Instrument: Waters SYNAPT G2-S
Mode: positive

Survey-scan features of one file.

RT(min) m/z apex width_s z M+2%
17.59 684.1999 5.8e4 259 1 -
17.59 308.1849 2.6e3 243 1 -
17.59 689.1965 2.2e3 208 1 -
17.59 614.1781 2.1e3 244 - -
17.71 124.0873 1.4e3 199 - -
17.71 195.1853 1.4e3 304 - -
17.93 133.0862 1.6e3 251 - -
18.07 687.1986 1.3e4 256 1 -
18.07 721.5032 4.2e3 454 - -
18.13 663.4506 2.8e3 248 - -
18.60 722.5064 2.3e3 433 - -
18.60 214.2526 1.4e3 239 - -
18.74 327.2004 1.4e3 252 - -
18.74 664.4546 1.4e3 191 - -
19.49 751.2283 3.2e3 199 1 -
19.69 261.1305 1.6e3 247 - -
19.75 779.1469 1.9e3 114 - -
20.22 663.4443 2.0e3 25 - -
20.43 725.2260 3.0e3 250 - -
20.77 153.0906 1.8e3 85 - -
20.77 688.2051 1.5e3 28 - -
20.83 727.2257 1.6e3 210 1 -
21.16 752.2332 1.5e3 97 - -
21.63 780.1522 2.6e3 20 - -
21.77 706.1340 1.8e3 53 - -
21.85 707.1311 1.7e3 37 - -
21.97 705.1313 2.8e3 37 - -
